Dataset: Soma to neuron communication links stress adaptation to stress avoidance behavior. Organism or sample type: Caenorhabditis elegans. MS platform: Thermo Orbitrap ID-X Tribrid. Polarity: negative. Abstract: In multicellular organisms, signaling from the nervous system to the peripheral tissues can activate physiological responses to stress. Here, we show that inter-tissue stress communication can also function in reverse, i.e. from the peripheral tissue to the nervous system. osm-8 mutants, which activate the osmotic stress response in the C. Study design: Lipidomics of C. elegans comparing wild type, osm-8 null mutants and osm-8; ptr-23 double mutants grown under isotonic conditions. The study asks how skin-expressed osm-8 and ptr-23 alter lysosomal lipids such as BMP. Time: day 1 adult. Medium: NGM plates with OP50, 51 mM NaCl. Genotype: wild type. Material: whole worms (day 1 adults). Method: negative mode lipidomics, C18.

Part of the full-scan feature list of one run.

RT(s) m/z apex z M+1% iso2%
1079 314.010 6.6e4 - - -
1079 297.171 5.5e4 - - -
1079 289.093 5.4e4 - - -
1079 283.255 5.2e4 - - -
1079 397.186 5.1e4 - - -
1079 290.969 4.8e4 - - -
1079 498.219 4.5e4 - - -
1081 858.702 2.8e5 1 60 -
1081 1000.727 1.6e5 - - -
1081 774.601 1.5e5 1 56 -
1081 309.171 6.1e4 - - -
1081 470.188 6.0e4 - - -
1081 359.134 4.7e4 - - -
1082 743.583 3.0e5 1 56 -
1082 259.082 9.2e4 - - -
1084 935.742 2.4e5 1 52 -
1084 311.150 7.8e4 - - -
1084 335.171 5.7e4 - - -
1085 707.582 3.5e5 1 54 -
1085 683.594 2.4e5 - - -
1085 796.666 2.1e5 - - -
1085 385.223 8.0e4 - - -
1085 757.462 6.3e4 - - -
1085 473.274 6.3e4 - - -
1085 295.228 5.6e4 - - -
1085 719.465 5.4e4 - - -
1085 261.171 5.3e4 - - -
1085 447.187 5.1e4 - - -
1085 499.254 5.1e4 - - -
1085 454.193 4.8e4 - - -
1085 425.327 4.6e4 - - -
1085 478.237 4.5e4 - - -
1085 253.181 4.5e4 - - -
1087 764.601 3.9e5 - - -
1087 292.192 9.1e4 - - -
1087 463.218 8.8e4 - - -
1087 387.026 8.0e4 - - -
1087 549.291 6.8e4 - - -
1087 367.285 6.7e4 - - -
1087 427.197 6.7e4 - - -
